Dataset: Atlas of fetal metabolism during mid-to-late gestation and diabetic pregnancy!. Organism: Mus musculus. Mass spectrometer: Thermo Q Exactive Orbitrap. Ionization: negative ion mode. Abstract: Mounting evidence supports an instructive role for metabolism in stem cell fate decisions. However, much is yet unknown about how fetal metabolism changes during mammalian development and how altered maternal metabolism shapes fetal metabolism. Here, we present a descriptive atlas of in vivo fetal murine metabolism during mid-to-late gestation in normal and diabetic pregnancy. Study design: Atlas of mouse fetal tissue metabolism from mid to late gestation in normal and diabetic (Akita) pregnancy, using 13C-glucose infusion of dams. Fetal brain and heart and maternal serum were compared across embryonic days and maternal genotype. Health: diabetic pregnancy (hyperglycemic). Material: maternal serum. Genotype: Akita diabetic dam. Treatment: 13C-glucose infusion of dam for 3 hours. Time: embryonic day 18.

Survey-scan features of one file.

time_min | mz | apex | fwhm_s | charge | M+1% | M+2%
9.44 | 532.974 | 3.0e4 | 19 | - | - | -
9.44 | 364.957 | 2.8e4 | 13 | - | - | -
9.44 | 378.885 | 2.5e4 | 13 | - | - | -
9.44 | 358.885 | 2.2e4 | 13 | - | - | -
9.50 | 223.045 | 1.9e5 | 19 | - | - | -
9.50 | 139.042 | 1.4e5 | 25 | - | - | -
9.50 | 138.038 | 1.1e5 | 28 | - | - | -
9.50 | 341.107 | 9.7e4 | 22 | - | - | -
9.50 | 346.946 | 9.1e4 | 16 | - | - | -
9.50 | 433.009 | 7.9e4 | 19 | - | - | -
9.50 | 530.951 | 6.2e4 | 34 | - | - | -
9.50 | 207.046 | 6.0e4 | 16 | - | - | -
9.50 | 328.936 | 5.9e4 | 16 | - | - | -
9.50 | 390.953 | 3.3e4 | 13 | - | - | -
9.50 | 314.879 | 3.1e4 | 16 | - | - | -
9.50 | 272.923 | 2.7e4 | 16 | - | - | -
9.55 | 439.017 | 3.3e5 | 12 | - | - | -
9.55 | 523.055 | 2.9e5 | 16 | - | - | -
9.55 | 432.975 | 1.1e5 | 31 | - | - | -
9.55 | 335.033 | 6.4e4 | 19 | - | - | -
9.55 | 543.019 | 4.4e4 | 13 | - | - | -
9.55 | 135.023 | 3.8e4 | 13 | - | - | -
9.55 | 317.045 | 3.3e4 | 28 | - | - | -
9.55 | 94.991 | 2.6e4 | 22 | - | - | -
9.55 | 313.198 | 2.1e4 | 19 | - | - | -
9.60 | 431.014 | 3.4e5 | 15 | - | - | -
9.60 | 199.968 | 1.5e5 | 25 | - | - | -
9.60 | 449.150 | 1.1e5 | 12 | - | - | -
9.60 | 246.990 | 1.1e5 | 28 | - | - | -
9.60 | 236.987 | 4.1e4 | 28 | - | - | -
9.65 | 499.103 | 4.3e5 | 15 | 1 | 16 | -
9.65 | 605.138 | 2.3e5 | 12 | - | - | -
9.65 | 368.058 | 1.8e5 | 15 | - | - | -
9.65 | 259.021 | 1.5e5 | 22 | - | - | -
9.65 | 376.972 | 1.5e5 | 25 | - | - | -
9.65 | 291.002 | 1.3e5 | 22 | - | - | -
9.65 | 135.043 | 6.1e4 | 31 | - | - | -
9.65 | 171.138 | 5.1e4 | 91 | - | - | -
9.70 | 351.013 | 3.3e5 | 19 | - | - | -
9.70 | 291.123 | 3.0e5 | 22 | - | - | -
9.70 | 607.129 | 3.0e5 | 35 | 1 | 27 | -
9.70 | 352.013 | 2.9e5 | 22 | - | - | -
9.70 | 88.038 | 2.4e5 | 12 | - | - | -
9.70 | 185.998 | 1.5e5 | 22 | - | - | -
9.70 | 913.207 | 1.4e5 | 25 | 1 | 48 | -
9.70 | 175.002 | 1.2e5 | 25 | - | - | -
9.70 | 626.093 | 1.0e5 | 22 | - | - | -
9.70 | 394.181 | 1.0e5 | 16 | - | - | -
9.70 | 129.054 | 9.8e4 | 210 | - | - | -
9.70 | 369.059 | 9.6e4 | 32 | - | - | -
9.70 | 625.092 | 8.0e4 | 22 | - | - | -
9.70 | 176.999 | 7.6e4 | 22 | - | - | -
9.70 | 551.109 | 6.1e4 | 25 | - | - | -
9.70 | 344.003 | 6.0e4 | 29 | - | - | -
9.70 | 117.054 | 3.8e4 | 54 | - | - | -
9.75 | 114.054 | 5.4e5 | 16 | - | - | -
9.75 | 272.064 | 4.9e5 | 16 | - | - | -
9.75 | 101.047 | 4.0e5 | 16 | - | - | -
9.75 | 621.119 | 4.0e5 | 19 | 1 | 23 | -
9.75 | 173.091 | 2.9e5 | 16 | - | - | -
9.75 | 720.053 | 2.8e5 | 19 | 1 | 26 | -
9.75 | 501.119 | 2.7e5 | 28 | 1 | 20 | -
9.75 | 84.008 | 2.7e5 | 551 | - | - | -
9.75 | 210.032 | 2.4e5 | 32 | - | - | -
9.75 | 132.029 | 2.4e5 | 16 | - | - | -
9.75 | 116.034 | 2.4e5 | 16 | - | - | -
9.75 | 158.044 | 2.4e5 | 16 | - | - | -
9.75 | 86.023 | 2.2e5 | 16 | - | - | -
9.75 | 201.086 | 2.1e5 | 16 | - | - | -
9.75 | 231.061 | 2.0e5 | 16 | - | - | -
9.75 | 203.102 | 1.7e5 | 38 | - | - | -
9.75 | 173.055 | 1.7e5 | 16 | - | - | -
9.75 | 157.060 | 1.7e5 | 16 | - | - | -
9.75 | 277.067 | 1.6e5 | 16 | - | - | -
9.75 | 157.096 | 1.4e5 | 22 | - | - | -
9.75 | 73.021 | 1.2e5 | 16 | - | - | -
9.75 | 211.035 | 1.2e5 | 22 | - | - | -
9.75 | 175.502 | 1.1e5 | 22 | - | - | -
9.75 | 164.512 | 1.0e5 | 22 | - | - | -
9.75 | 162.956 | 1.0e5 | 325 | - | - | -
9.75 | 636.081 | 1.0e5 | 12 | - | - | -
9.75 | 245.077 | 9.6e4 | 16 | - | - | -
9.75 | 102.018 | 9.6e4 | 22 | - | - | -
9.75 | 212.039 | 9.2e4 | 22 | - | - | -
9.75 | 233.076 | 7.8e4 | 16 | - | - | -
9.75 | 480.084 | 7.2e4 | 19 | - | - | -
9.75 | 201.050 | 6.7e4 | 19 | - | - | -
9.75 | 151.038 | 5.5e4 | 31 | - | - | -
9.75 | 182.929 | 4.8e4 | 101 | - | - | -
9.75 | 102.063 | 3.9e4 | 445 | - | - | -
9.80 | 343.994 | 5.4e5 | 25 | 1 | 13 | -
9.80 | 291.008 | 3.4e5 | 10 | - | - | -
9.80 | 477.074 | 3.3e5 | 19 | - | - | -
9.80 | 145.031 | 2.9e5 | 19 | - | - | -
9.80 | 222.483 | 2.5e5 | 25 | - | - | -
9.80 | 274.140 | 2.0e5 | 19 | - | - | -
9.80 | 100.039 | 1.9e5 | 22 | - | - | -
9.80 | 348.000 | 1.8e5 | 32 | - | - | -
9.80 | 159.112 | 1.7e5 | 19 | - | - | -
9.80 | 184.984 | 1.6e5 | 19 | - | - | -
9.80 | 145.060 | 1.6e5 | 13 | - | - | -
9.80 | 182.936 | 1.5e5 | 73 | - | - | -
9.80 | 205.034 | 1.5e5 | 16 | - | - | -
9.80 | 185.055 | 1.4e5 | 16 | - | - | -
9.80 | 182.987 | 1.4e5 | 41 | - | - | -
9.80 | 217.082 | 1.1e5 | 16 | - | - | -
9.80 | 145.027 | 9.8e4 | 12 | - | - | -
9.80 | 215.049 | 9.8e4 | 19 | - | - | -
9.80 | 502.168 | 9.7e4 | 32 | - | - | -
9.80 | 87.030 | 8.9e4 | 19 | - | - | -
9.80 | 243.506 | 8.3e4 | 22 | - | - | -
9.80 | 129.065 | 8.1e4 | 19 | - | - | -
9.80 | 141.065 | 7.3e4 | 16 | - | - | -
9.80 | 223.485 | 7.3e4 | 22 | - | - | -
9.80 | 171.076 | 6.9e4 | 22 | - | - | -
9.80 | 497.041 | 6.3e4 | 22 | - | - | -
9.80 | 123.005 | 6.2e4 | 19 | - | - | -
9.80 | 173.495 | 6.1e4 | 25 | - | - | -
9.80 | 145.519 | 5.8e4 | 12 | - | - | -
9.80 | 166.050 | 4.7e4 | 308 | - | - | -
9.80 | 145.557 | 4.4e4 | 16 | - | - | -
9.80 | 89.041 | 4.3e4 | 28 | - | - | -
9.80 | 185.026 | 4.2e4 | 117 | - | - | -
9.80 | 102.037 | 4.2e4 | 80 | - | - | -
9.80 | 105.054 | 4.1e4 | 117 | - | - | -
9.80 | 144.029 | 4.0e4 | 22 | - | - | -
9.80 | 107.049 | 3.9e4 | 92 | - | - | -
9.86 | 145.054 | 3.4e5 | 19 | - | - | -
9.86 | 665.212 | 2.4e5 | 19 | 1 | 23 | -
9.86 | 183.029 | 1.2e5 | 41 | - | - | -
9.86 | 215.066 | 1.2e5 | 29 | - | - | -
9.86 | 98.023 | 8.2e4 | 51 | - | - | -
9.86 | 96.008 | 4.6e4 | 421 | - | - | -
9.86 | 74.023 | 3.1e4 | 31 | - | - | -
9.92 | 587.131 | 5.2e4 | 22 | - | - | -
9.97 | 897.241 | 2.6e5 | 32 | 1 | 38 | -
9.97 | 168.980 | 2.5e5 | 19 | - | - | -
9.97 | 291.114 | 1.8e5 | 13 | - | - | -
9.97 | 201.134 | 1.8e5 | 19 | - | - | -
9.97 | 182.991 | 1.5e5 | 25 | - | - | -
9.97 | 145.019 | 9.8e4 | 19 | - | - | -
9.97 | 146.044 | 6.8e4 | 16 | - | - | -
9.97 | 137.026 | 4.2e4 | 19 | - | - | -
10.02 | 313.003 | 2.0e5 | 19 | - | - | -
10.02 | 118.997 | 1.5e5 | 26 | - | - | -
10.02 | 190.034 | 1.1e5 | 19 | - | - | -
10.02 | 794.260 | 6.5e4 | 13 | - | - | -
10.02 | 312.007 | 5.2e4 | 19 | - | - | -
10.02 | 171.138 | 5.2e4 | 390 | - | - | -
10.02 | 184.934 | 4.3e4 | 22 | - | - | -
10.02 | 473.032 | 4.0e4 | 13 | - | - | -
10.02 | 254.248 | 4.0e4 | 103 | - | - | -
10.02 | 170.995 | 4.0e4 | 26 | - | - | -
10.02 | 132.997 | 3.7e4 | 19 | - | - | -
10.02 | 818.028 | 2.9e4 | 13 | - | - | -
10.02 | 97.264 | 1.8e4 | 16 | - | - | -
10.08 | 431.015 | 3.5e5 | 19 | 1 | 13 | -
10.08 | 703.130 | 2.9e5 | 16 | 1 | 20 | -
10.08 | 449.025 | 2.2e5 | 26 | 1 | 21 | -
10.08 | 254.938 | 1.1e5 | 19 | - | - | -
10.08 | 801.107 | 6.9e4 | 13 | - | - | -
10.08 | 239.139 | 6.6e4 | 383 | - | - | -
10.08 | 259.012 | 6.6e4 | 26 | - | - | -
10.08 | 661.094 | 6.1e4 | 16 | - | - | -
10.08 | 627.135 | 5.4e4 | 13 | - | - | -
10.08 | 282.006 | 3.5e4 | 22 | - | - | -
10.08 | 140.070 | 3.3e4 | 180 | - | - | -
10.08 | 332.958 | 3.1e4 | 23 | - | - | -
10.08 | 475.021 | 3.0e4 | 13 | - | - | -
10.13 | 96.958 | 4.7e5 | 13 | - | - | -
10.13 | 611.142 | 4.4e5 | 16 | 1 | 38 | 18
10.13 | 411.041 | 3.7e5 | 13 | - | - | -
10.13 | 257.991 | 3.1e5 | 26 | - | - | -
10.13 | 261.001 | 2.6e5 | 26 | - | - | -
10.13 | 175.023 | 2.2e5 | 26 | - | - | -
10.13 | 194.945 | 1.7e5 | 16 | - | - | -
10.13 | 236.022 | 1.1e5 | 16 | - | - | -
10.13 | 305.068 | 9.8e4 | 16 | - | - | -
10.13 | 174.945 | 9.0e4 | 16 | - | - | -
10.13 | 335.046 | 8.0e4 | 13 | - | - | -
10.13 | 329.038 | 7.9e4 | 26 | - | - | -
10.13 | 176.934 | 6.6e4 | 16 | - | - | -
10.13 | 172.956 | 3.4e4 | 26 | - | - | -
10.18 | 411.030 | 2.5e5 | 10 | - | - | -
10.18 | 183.030 | 1.0e5 | 29 | - | - | -
10.18 | 354.065 | 8.1e4 | 13 | - | - | -
10.18 | 255.091 | 8.0e4 | 19 | - | - | -
10.18 | 118.950 | 7.5e4 | 16 | - | - | -
10.18 | 254.991 | 7.4e4 | 16 | - | - | -
10.18 | 357.075 | 6.1e4 | 13 | - | - | -
10.18 | 216.927 | 5.5e4 | 13 | - | - | -
10.18 | 358.954 | 5.5e4 | 29 | - | - | -
10.18 | 166.974 | 5.4e4 | 16 | - | - | -
10.18 | 259.997 | 5.0e4 | 19 | - | - | -
10.18 | 709.113 | 4.8e4 | 16 | - | - | -
10.18 | 186.964 | 4.2e4 | 16 | - | - | -
10.18 | 136.961 | 3.8e4 | 13 | - | - | -
10.18 | 314.894 | 3.5e4 | 13 | - | - | -
10.18 | 254.926 | 3.0e4 | 13 | - | - | -
10.18 | 122.966 | 2.7e4 | 16 | - | - | -
10.18 | 184.895 | 2.7e4 | 22 | - | - | -
10.18 | 184.060 | 1.9e4 | 23 | - | - | -
10.18 | 198.953 | 1.8e4 | 13 | - | - | -
10.24 | 194.935 | 3.9e5 | 35 | - | - | -
10.24 | 216.917 | 1.3e5 | 13 | - | - | -
10.24 | 306.997 | 1.1e5 | 13 | - | - | -
10.24 | 304.981 | 1.0e5 | 16 | - | - | -
10.24 | 255.026 | 9.4e4 | 26 | - | - | -
10.24 | 255.087 | 7.6e4 | 26 | - | - | -
10.24 | 554.121 | 4.6e4 | 16 | - | - | -
10.24 | 272.914 | 4.2e4 | 10 | - | - | -
10.24 | 158.933 | 4.0e4 | 10 | - | - | -
10.24 | 255.038 | 2.6e4 | 16 | - | - | -
10.24 | 255.008 | 2.0e4 | 19 | - | - | -
10.24 | 282.952 | 1.7e4 | 19 | - | - | -
10.29 | 96.983 | 3.5e5 | 16 | - | - | -
10.29 | 194.997 | 3.2e5 | 16 | - | - | -
10.29 | 96.947 | 1.9e5 | 22 | - | - | -
10.29 | 264.942 | 1.0e5 | 13 | - | - | -
10.29 | 606.965 | 5.2e4 | 23 | - | - | -
10.29 | 352.869 | 4.0e4 | 19 | - | - | -
10.29 | 432.965 | 3.1e4 | 26 | - | - | -
10.29 | 525.930 | 2.5e4 | 26 | - | - | -
10.29 | 157.049 | 2.4e4 | 370 | - | - | -
10.29 | 469.201 | 2.3e4 | 38 | - | - | -
10.29 | 182.976 | 2.3e4 | 19 | - | - | -
10.29 | 220.146 | 2.0e4 | 32 | - | - | -
10.29 | 623.899 | 2.0e4 | 19 | - | - | -
10.29 | 411.019 | 1.9e4 | 16 | - | - | -
10.29 | 334.869 | 1.9e4 | 19 | - | - | -
10.29 | 95.003 | 1.8e4 | 23 | - | - | -
10.29 | 552.914 | 1.8e4 | 19 | - | - | -
10.29 | 254.953 | 1.7e4 | 16 | - | - | -
10.34 | 174.936 | 4.3e5 | 19 | - | - | -
10.34 | 96.933 | 3.1e5 | 19 | - | - | -
10.34 | 176.915 | 2.5e5 | 19 | - | - | -
10.34 | 138.969 | 2.4e5 | 19 | - | - | -
10.34 | 254.903 | 1.5e5 | 26 | - | - | -
10.34 | 96.965 | 1.4e5 | 13 | - | - | -
10.34 | 216.980 | 1.2e5 | 22 | - | - | -
10.34 | 307.077 | 1.1e5 | 19 | 1 | 15 | -
10.34 | 79.955 | 9.7e4 | 19 | - | - | -
10.34 | 96.952 | 8.9e4 | 16 | - | - | -
10.34 | 96.972 | 7.0e4 | 13 | - | - | -
10.34 | 405.044 | 6.1e4 | 16 | - | - | -
10.34 | 252.914 | 5.0e4 | 16 | - | - | -
10.34 | 196.891 | 4.6e4 | 13 | - | - | -
10.34 | 414.837 | 4.4e4 | 16 | - | - | -
10.34 | 196.995 | 3.0e4 | 16 | - | - | -
10.34 | 374.852 | 2.8e4 | 23 | - | - | -
10.34 | 532.956 | 2.4e4 | 19 | - | - | -
10.34 | 175.936 | 2.2e4 | 13 | - | - | -
10.34 | 236.892 | 1.9e4 | 16 | - | - | -
10.34 | 173.080 | 1.6e4 | 19 | - | - | -
10.40 | 194.919 | 3.7e5 | 16 | - | - | -
10.40 | 194.934 | 3.3e5 | 13 | - | - | -
10.40 | 194.894 | 3.1e5 | 16 | - | - | -
10.40 | 254.893 | 2.4e5 | 19 | - | - | -
10.40 | 111.007 | 2.3e5 | 10 | - | - | -
10.40 | 292.894 | 2.3e5 | 19 | - | - | -
10.40 | 434.823 | 2.2e5 | 19 | - | - | -
10.40 | 412.841 | 2.1e5 | 19 | - | - | -
10.40 | 316.871 | 1.9e5 | 19 | - | - | -
10.40 | 406.013 | 1.6e5 | 26 | 1 | 8 | -
10.40 | 330.849 | 1.4e5 | 19 | - | - | -
10.40 | 194.907 | 1.3e5 | 16 | - | - | -
10.40 | 194.938 | 9.7e4 | 16 | - | - | -
10.40 | 198.918 | 9.3e4 | 16 | - | - | -
10.40 | 503.980 | 8.9e4 | 23 | - | - | -
10.40 | 194.961 | 6.6e4 | 19 | - | - | -
10.40 | 198.926 | 6.5e4 | 19 | - | - | -
10.40 | 194.948 | 5.8e4 | 13 | - | - | -
10.40 | 236.883 | 5.8e4 | 19 | - | - | -
10.40 | 194.887 | 5.3e4 | 19 | - | - | -
10.40 | 217.908 | 4.6e4 | 23 | - | - | -
10.40 | 428.816 | 4.6e4 | 16 | - | - | -
10.40 | 182.945 | 4.4e4 | 23 | - | - | -
10.40 | 197.921 | 3.8e4 | 16 | - | - | -
10.40 | 196.951 | 3.5e4 | 16 | - | - | -
10.40 | 196.849 | 3.1e4 | 16 | - | - | -
10.40 | 374.841 | 3.1e4 | 16 | - | - | -
10.40 | 315.875 | 3.1e4 | 16 | - | - | -
10.40 | 623.931 | 2.9e4 | 13 | - | - | -
10.40 | 136.951 | 2.7e4 | 22 | - | - | -
10.40 | 368.007 | 2.7e4 | 26 | - | - | -
10.40 | 256.889 | 2.5e4 | 16 | - | - | -
10.40 | 178.911 | 2.4e4 | 16 | - | - | -
10.40 | 226.953 | 1.9e4 | 16 | - | - | -
10.40 | 332.846 | 1.8e4 | 16 | - | - | -
10.40 | 185.080 | 1.8e4 | 29 | - | - | -
10.40 | 232.975 | 1.7e4 | 19 | - | - | -
10.40 | 356.831 | 1.7e4 | 13 | - | - | -
10.40 | 255.892 | 1.5e4 | 13 | - | - | -
10.40 | 358.866 | 1.5e4 | 13 | - | - | -
10.45 | 258.991 | 4.1e5 | 26 | 1 | 10 | -
10.45 | 118.940 | 2.9e5 | 26 | - | - | -
10.45 | 194.855 | 2.6e5 | 23 | - | - | -
10.45 | 369.004 | 2.2e5 | 39 | 1 | 15 | -
10.45 | 96.984 | 2.2e5 | 16 | - | - | -
10.45 | 183.998 | 9.2e4 | 29 | - | - | -
10.45 | 172.982 | 7.6e4 | 22 | - | - | -
10.45 | 456.806 | 7.0e4 | 26 | - | - | -
10.45 | 466.970 | 6.3e4 | 19 | - | - | -
10.45 | 338.853 | 5.3e4 | 23 | - | - | -
10.45 | 172.947 | 5.1e4 | 19 | - | - | -
10.45 | 413.006 | 5.0e4 | 26 | - | - | -
10.45 | 450.797 | 5.0e4 | 16 | - | - | -
10.45 | 218.912 | 4.5e4 | 23 | - | - | -
10.45 | 316.880 | 3.5e4 | 16 | - | - | -
10.45 | 436.819 | 3.3e4 | 16 | - | - | -
10.45 | 525.962 | 3.1e4 | 16 | - | - | -
10.45 | 129.002 | 2.7e4 | 16 | - | - | -
10.45 | 472.779 | 2.5e4 | 16 | - | - | -
10.45 | 367.009 | 2.5e4 | 32 | - | - | -
10.45 | 505.975 | 2.4e4 | 16 | - | - | -
10.45 | 472.818 | 2.4e4 | 16 | - | - | -
10.45 | 276.875 | 1.8e4 | 16 | - | - | -
10.50 | 336.857 | 3.9e5 | 26 | - | - | -
10.50 | 176.018 | 3.4e5 | 22 | - | - | -
10.50 | 131.024 | 2.1e5 | 16 | - | - | -
10.50 | 218.904 | 2.0e5 | 26 | - | - | -
10.50 | 232.882 | 1.9e5 | 29 | - | - | -
10.50 | 177.021 | 9.1e4 | 19 | - | - | -
10.50 | 86.031 | 7.0e4 | 26 | - | - | -
10.50 | 352.831 | 5.7e4 | 26 | - | - | -
10.50 | 238.890 | 4.5e4 | 22 | - | - | -
10.50 | 412.852 | 4.5e4 | 23 | - | - | -
10.50 | 726.915 | 3.0e4 | 23 | - | - | -
10.50 | 87.034 | 2.0e4 | 26 | - | - | -
10.50 | 145.122 | 1.7e4 | 32 | - | - | -
10.56 | 87.007 | 3.4e5 | 10 | - | - | -
10.56 | 85.028 | 3.3e5 | 29 | - | - | -
10.56 | 113.013 | 1.7e5 | 13 | - | - | -
10.56 | 308.047 | 1.3e5 | 42 | - | - | -
10.56 | 182.954 | 9.1e4 | 48 | - | - | -
10.56 | 173.032 | 8.4e4 | 19 | - | - | -
10.56 | 98.965 | 7.1e4 | 357 | - | - | -
10.56 | 362.918 | 6.6e4 | 16 | - | - | -
10.56 | 249.144 | 6.4e4 | 22 | - | - | -
10.56 | 314.885 | 5.7e4 | 35 | - | - | -
10.56 | 128.070 | 3.7e4 | 25 | - | - | -
10.56 | 294.886 | 3.2e4 | 26 | - | - | -
10.56 | 427.995 | 2.7e4 | 29 | - | - | -
10.56 | 144.065 | 1.9e4 | 94 | - | - | -
10.61 | 182.936 | 1.5e5 | 147 | - | - | -
10.61 | 192.029 | 1.5e5 | 19 | - | - | -
10.61 | 291.996 | 1.4e5 | 16 | - | - | -
10.61 | 430.915 | 9.6e4 | 16 | - | - | -
10.61 | 408.933 | 6.7e4 | 16 | - | - | -
10.61 | 296.971 | 5.8e4 | 13 | - | - | -
10.61 | 218.018 | 5.5e4 | 19 | - | - | -
10.61 | 190.978 | 4.8e4 | 19 | - | - | -
10.61 | 312.931 | 4.2e4 | 16 | - | - | -
10.61 | 95.004 | 4.0e4 | 25 | - | - | -
10.61 | 184.951 | 3.7e4 | 48 | - | - | -
10.61 | 128.010 | 3.6e4 | 19 | - | - | -
10.61 | 111.039 | 3.4e4 | 26 | - | - | -
10.61 | 85.003 | 2.3e4 | 272 | - | - | -
10.61 | 292.078 | 2.1e4 | 29 | - | - | -
10.61 | 404.042 | 1.9e4 | 16 | - | - | -
10.61 | 296.981 | 1.9e4 | 23 | - | - | -
10.61 | 95.506 | 1.8e4 | 13 | - | - | -
10.61 | 113.059 | 1.6e4 | 209 | - | - | -
10.61 | 110.023 | 1.5e4 | 350 | - | - | -
10.61 | 504.983 | 1.5e4 | 32 | - | - | -
10.66 | 113.014 | 3.3e5 | 16 | - | - | -
10.66 | 217.014 | 2.0e5 | 19 | - | - | -
10.66 | 406.990 | 1.6e5 | 16 | - | - | -
10.66 | 293.996 | 1.5e5 | 22 | - | - | -
10.66 | 411.030 | 1.2e5 | 19 | - | - | -
10.66 | 147.028 | 1.2e5 | 26 | - | - | -
10.66 | 114.017 | 1.1e5 | 22 | 1 | 17 | -
10.66 | 326.942 | 7.3e4 | 16 | - | - | -
10.66 | 407.994 | 7.3e4 | 16 | - | - | -
10.66 | 425.001 | 5.9e4 | 16 | - | - | -
10.66 | 184.932 | 5.4e4 | 197 | - | - | -
10.66 | 154.997 | 3.6e4 | 23 | - | - | -
10.66 | 130.997 | 3.5e4 | 19 | - | - | -
10.66 | 502.977 | 3.2e4 | 13 | - | - | -
10.66 | 426.004 | 2.8e4 | 13 | - | - | -
10.66 | 228.204 | 2.7e4 | 49 | - | - | -
10.66 | 450.946 | 2.7e4 | 33 | - | - | -
10.66 | 163.060 | 1.8e4 | 165 | - | - | -
10.72 | 190.982 | 2.6e5 | 22 | - | - | -
10.72 | 175.023 | 2.6e5 | 19 | - | - | -
10.72 | 372.969 | 2.5e5 | 23 | 1 | 25 | 16
10.72 | 191.056 | 1.9e5 | 16 | - | - | -
10.72 | 192.012 | 1.8e5 | 16 | - | - | -
10.72 | 190.994 | 1.8e5 | 16 | - | - | -
10.72 | 408.037 | 1.6e5 | 19 | 1 | 37 | 15
10.72 | 191.004 | 1.4e5 | 22 | - | - | -
10.72 | 191.001 | 1.3e5 | 16 | 1 | 23 | -
10.72 | 192.953 | 1.3e5 | 13 | - | - | -
10.72 | 505.091 | 1.2e5 | 23 | 1 | 32 | 28
10.72 | 524.974 | 9.4e4 | 16 | 1 | 49 | 29
10.72 | 483.108 | 8.6e4 | 19 | 1 | 38 | -
10.72 | 371.973 | 7.9e4 | 19 | - | - | -
10.72 | 191.985 | 7.3e4 | 19 | - | - | -
10.72 | 408.944 | 7.0e4 | 23 | - | - | -
10.72 | 194.058 | 5.1e4 | 22 | - | - | -
